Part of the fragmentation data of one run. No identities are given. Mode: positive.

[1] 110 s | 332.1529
123.0433   301, 149.0583   1000, 149.0822   398, 150.0645   478, 151.0963   345, 151.1207   682, 205.8272   97, 245.8967   301, 273.0191   372, 283.2633   195, 285.1069   398, 297.2054   469, 309.8917   345, 330.2070   549

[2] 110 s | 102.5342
79.0182   539, 88.1010   99, 97.0280   1000

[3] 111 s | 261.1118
103.0545   822, 132.0995   693, 143.1018   774, 148.0643   1000, 149.0942   838, 151.0742   887, 164.9192   677, 167.1092   645, 179.0997   758, 182.0461   693, 207.1067   564, 209.1544   645, 221.0755   935, 225.0123   435, 239.0862   726, 240.9927   919, 241.9565   403, 242.1018   726, 243.0400   967, 243.1609   274, 245.0368   742, 245.0648   887

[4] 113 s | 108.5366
86.0069   632, 87.0073   1000, 90.9449   706, 98.8522   529

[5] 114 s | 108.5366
87.0239   241, 90.9525   188, 95.0123   474, 96.0110   1000, 99.0124   511

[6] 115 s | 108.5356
87.0022   1000, 90.9448   459, 96.0070   616, 98.0131   411, 104.9542   253, 105.1009   240

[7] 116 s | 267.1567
95.0859   765, 168.1026   500, 172.9361   1000, 181.1594   824, 187.1073   691, 221.1110   588, 227.0207   441, 227.9562   662, 248.8699   573, 251.1236   720, 267.1551   824

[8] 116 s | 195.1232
89.0701   454, 131.9488   500, 133.0815   472, 136.0796   370, 157.9658   500, 172.9754   1000, 176.0268   565, 195.1235   463

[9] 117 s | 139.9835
84.9582   341, 96.0830   288, 97.0657   359, 98.9617   412, 102.9678   365, 102.9859   365, 120.9813   306, 139.9818   1000

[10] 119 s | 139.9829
84.9610   449, 97.9569   359, 102.9705   756, 104.9705   378, 116.9745   442, 117.1076   103, 120.9791   205, 121.0294   333, 122.9661   154, 129.0646   397, 139.9832   1000

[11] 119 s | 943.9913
117.0430   89, 175.0260   95, 235.0794   69, 256.9121   104, 303.1429   59, 426.7413   76, 447.9590   124, 451.5045   111, 467.1874   74, 485.6581   143, 488.9538   72, 489.1472   104, 502.1812   61, 557.1890   108, 580.8268   72, 607.2363   111, 630.0493   63, 680.0392   100, 685.1343   65, 715.9872   98, 740.2921   145, 762.1734   89, 803.3555   145, 823.8022   67, 836.0234   115, 907.2299   95, 941.9861   98, 943.9975   1000

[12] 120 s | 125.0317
107.9983   1000, 125.0291   915

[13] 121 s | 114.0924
110.6651   142, 114.0911   1000

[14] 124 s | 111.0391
87.0026   940, 88.0244   821, 91.1058   672, 97.0284   1000, 97.0989   373, 99.0141   836, 99.0381   403, 108.0251   866

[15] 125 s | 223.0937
135.0820   353, 159.0672   399, 159.9660   235, 165.0802   301, 169.0836   359, 175.9821   150, 182.9836   314, 183.1046   484, 205.0777   431, 205.1204   203, 206.9209   307, 207.1440   203, 223.0966   1000

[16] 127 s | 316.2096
105.0316   431, 107.0871   438, 134.0120   333, 137.0228   91, 146.0779   261, 149.0623   1000, 151.0425   503, 154.0897   255, 155.0709   412, 166.0061   353, 169.1198   314, 185.0789   261, 185.1114   59, 195.1375   288, 203.1407   346, 216.1231   170, 219.0526   386, 236.0345   268, 236.1170   274, 236.1506   340, 247.0263   346, 250.8781   274, 267.0474   281, 283.1494   261, 297.1847   314, 299.0932   444, 316.2067   386

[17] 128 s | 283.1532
97.0696   83, 98.9946   110, 123.0521   243, 125.0937   177, 149.1380   315, 155.0784   265, 173.1507   403, 177.1153   287, 213.1409   138, 223.1002   348, 236.0712   155, 244.0484   271, 247.1326   188, 253.1472   160, 261.0520   232, 266.1808   309, 283.1500   1000

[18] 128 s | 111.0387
87.0043   504, 99.0125   1000, 100.0159   451, 100.0318   168

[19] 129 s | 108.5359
89.5041   292, 90.9449   234, 92.6457   251, 97.5108   297, 98.5134   1000, 99.0223   114

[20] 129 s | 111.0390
77.9992   1000, 90.0050   232, 96.0109   812, 98.9747   174, 99.0126   985, 100.1172   217

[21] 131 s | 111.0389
87.0052   1000, 90.0088   278, 92.9348   176, 97.0303   621, 99.0082   639, 108.0395   629, 109.0372   519, 111.0418   380

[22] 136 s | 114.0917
114.0577   197, 114.0910   1000, 114.1575   46

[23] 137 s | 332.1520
105.0341   339, 109.0981   312, 116.0729   349, 137.0600   318, 149.0617   1000, 158.0608   271, 167.0713   281, 200.0668   234, 220.0658   271, 221.0874   365, 242.0152   229, 248.0788   349, 251.1646   198, 268.0716   365, 269.1142   333, 271.0385   292, 287.1002   286, 288.9659   167, 299.1688   312, 322.0610   214, 330.2045   151

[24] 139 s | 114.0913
91.5430   241, 114.0908   1000

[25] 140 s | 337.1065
165.0904   682, 167.0657   354, 206.0554   451, 263.1247   380, 277.1669   239, 283.1495   434, 290.0994   469, 295.8977   398, 304.1825   478, 307.0879   274, 319.1780   434, 337.1034   1000

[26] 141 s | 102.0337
79.0288   925, 88.0245   1000, 90.9222   866, 99.0876   597

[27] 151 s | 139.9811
116.9679   559, 139.9806   1000

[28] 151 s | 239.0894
83.0806   250, 93.0692   298, 95.0841   367, 105.0317   617, 111.0462   282, 137.1113   144, 141.0664   80, 141.0924   165, 147.1009   335, 151.0304   176, 153.0969   303, 158.0235   218, 162.9976   223, 167.0734   250, 177.0863   282, 205.1376   277, 214.9938   202, 221.0701   213, 222.1145   144, 222.1501   218, 239.0887   1000

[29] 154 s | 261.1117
125.1026   450, 151.0791   420, 167.0656   458, 167.1016   481, 169.0913   374, 169.9895   198, 179.0997   122, 183.1019   328, 208.1151   366, 209.1516   382, 214.9120   366, 219.0055   282, 219.1350   275, 225.1317   382, 227.1227   405, 227.1620   1000, 243.0556   366, 243.1168   473, 245.0992   351, 246.1398   305, 251.0884   588

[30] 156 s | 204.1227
97.0598   360, 120.0560   395, 121.1016   307, 133.0564   658, 141.0864   526, 142.1024   526, 149.0967   474, 151.0743   438, 158.1191   1000, 160.9834   491, 163.0000   509, 167.1016   316, 180.0135   351, 186.1135   351, 186.9525   570, 193.0272   474

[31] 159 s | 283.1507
85.0619   123, 99.0460   156, 125.0581   105, 141.0852   126, 145.1255   117, 149.9816   159, 187.1156   147, 191.1041   156, 193.1929   132, 195.1208   105, 195.1403   207, 206.1209   105, 207.1440   219, 209.0769   165, 220.0128   45, 223.9759   99, 225.1198   126, 238.0453   132, 239.1047   48, 240.1510   36, 247.1357   213, 249.1479   114, 257.0620   87, 264.1349   129, 265.1400   141, 267.1936   81, 273.1010   102, 283.1512   1000

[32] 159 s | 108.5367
89.9391   667, 92.0573   929, 96.0168   1000

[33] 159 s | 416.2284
89.0627   298, 133.0874   477, 135.0381   338, 145.0477   298, 172.0355   331, 190.0634   324, 193.0575   384, 199.0952   424, 202.1022   377, 210.1130   437, 217.1238   265, 245.0587   364, 271.0516   384, 304.0610   245, 309.1606   305, 339.1971   364, 342.2391   232, 343.0302   324, 359.8328   324, 365.1543   430, 366.0856   351, 370.1171   437, 379.0973   298, 397.0093   292, 401.1605   292, 404.8977   292, 414.2515   292, 416.2290   1000

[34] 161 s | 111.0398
77.9983   540, 87.0042   518, 88.0210   1000, 96.0090   583, 98.8898   158, 99.0146   324, 106.0118   173

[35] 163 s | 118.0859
99.9483   149, 118.0865   1000

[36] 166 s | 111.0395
88.0226   1000, 99.0133   476, 99.0837   95, 100.0318   254, 102.0380   619

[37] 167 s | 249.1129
75.9421   381, 117.0926   410, 129.0747   763, 135.1236   453, 151.1159   403, 156.0554   281, 159.0838   475, 160.0847   353, 167.1085   511, 169.0888   388, 170.0752   317, 171.0774   345, 172.0564   503, 173.0592   353, 175.0622   302, 183.0509   374, 187.0735   396, 189.1197   331, 191.0658   317, 197.0947   460, 204.0769   482, 206.0954   324, 219.1086   439, 222.0759   396, 226.9670   338, 227.1078   360, 231.1130   324, 249.1141   1000

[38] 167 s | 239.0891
95.0860   293, 101.9497   317, 107.0830   181, 109.0629   137, 109.1044   210, 120.0845   259, 156.0529   249, 163.0762   312, 164.0754   219, 166.1163   224, 169.0475   322, 179.0386   361, 192.1007   195, 193.0880   141, 194.1198   132, 196.0607   268, 199.1037   293, 209.0971   571, 219.0880   156, 220.0926   288, 221.1152   400, 239.0862   1000

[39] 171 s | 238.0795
111.1195   384, 120.0815   991, 121.0470   393, 123.0367   464, 130.0626   330, 146.0707   357, 151.0328   357, 155.0611   366, 159.0873   303, 165.0904   581, 169.0458   1000, 169.2052   402, 186.0729   464, 189.0951   393, 189.1170   464, 190.0976   571, 190.9888   455, 192.1017   581, 193.1046   322, 197.0444   322, 198.0839   250, 209.0942   411, 219.1019   973, 219.1439   634, 220.0896   250, 221.1082   312, 224.0087   312, 238.0803   831

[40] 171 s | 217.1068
101.0624   218, 101.8614   21, 107.9013   21, 111.0429   426, 113.0579   162, 129.0534   236, 137.0717   162, 147.9266   88, 155.0663   373, 156.0355   275, 171.9547   113, 172.9833   21, 173.0806   201, 174.9762   211, 175.9373   162, 181.1622   106, 183.0992   211, 189.0896   218, 191.1097   120, 197.8517   109, 199.1092   222, 199.1429   180, 201.2045   63, 201.9836   81, 206.0725   229, 217.1093   1000

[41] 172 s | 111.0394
87.0035   1000, 96.0071   542

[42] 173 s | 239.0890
95.0860   167, 97.0618   160, 117.0947   140, 120.0822   177, 133.0794   164, 134.8280   44, 134.9711   61, 139.1088   222, 141.0522   75, 155.1453   150, 159.0773   147, 163.0774   198, 166.0907   215, 175.0761   143, 179.0785   113, 180.1095   130, 192.0994   205, 200.0642   143, 205.2002   239, 220.1044   208, 220.1368   212, 223.0962   239, 223.1170   212, 236.0132   181, 239.0889   1000

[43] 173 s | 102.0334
79.0154   730, 84.9629   590, 88.0223   1000, 97.0298   650

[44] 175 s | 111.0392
87.0059   681, 96.0110   483, 98.9234   207, 99.0164   1000

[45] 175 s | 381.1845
171.1008   534, 181.0472   636, 202.1192   580, 210.9582   511, 225.0125   375, 225.1169   557, 230.0472   614, 235.0308   466, 249.1933   489, 250.1514   693, 273.1340   432, 282.9923   523, 283.0258   545, 302.1126   705, 317.1426   739, 319.1212   591, 325.2012   386, 326.2202   1000, 331.1071   398, 341.2433   500, 350.0766   523, 353.1930   409, 359.2336   386, 362.1067   420, 363.1735   875, 363.1794   534, 366.0858   716, 379.1788   432

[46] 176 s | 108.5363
77.0078   1000, 87.0054   600, 94.0941   200, 95.0123   400

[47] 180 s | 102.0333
79.0175   789, 90.5226   113, 97.0275   1000, 99.5273   416

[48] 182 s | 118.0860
80.2191   25, 81.5762   165, 100.9604   102, 115.5509   339, 118.0860   1000

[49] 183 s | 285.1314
123.1204   346, 125.0581   265, 133.0976   441, 141.0899   191, 149.1015   287, 153.1263   346, 157.1200   250, 165.1312   390, 170.0906   228, 173.0539   390, 173.0983   198, 179.1024   346, 219.1085   198, 221.1199   243, 249.1524   390, 249.1900   382, 251.1257   382, 252.9068   287, 266.9077   404, 267.2007   574, 268.1531   309, 269.1299   368, 275.0757   390, 285.1332   1000

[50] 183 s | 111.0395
87.0036   872, 96.0070   771, 97.0265   872, 99.0777   329, 100.0178   943, 108.0252   1000, 109.0338   214

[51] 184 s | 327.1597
89.0665   211, 121.0404   168, 123.0433   175, 123.0896   232, 137.0581   1000, 137.0818   204, 138.0650   225, 140.0741   207, 147.0936   236, 163.0753   493, 174.0675   229, 186.9933   264, 187.1592   175, 202.0882   189, 211.0824   175, 219.1116   196, 235.1101   186, 251.1018   218, 261.0682   218, 269.1405   271, 283.2131   179, 290.1841   200, 295.1903   179, 307.1646   204, 309.1724   225, 309.2228   204, 311.1205   179, 327.1630   604

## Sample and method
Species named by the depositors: Homo sapiens
Instrument: maXis
Preparation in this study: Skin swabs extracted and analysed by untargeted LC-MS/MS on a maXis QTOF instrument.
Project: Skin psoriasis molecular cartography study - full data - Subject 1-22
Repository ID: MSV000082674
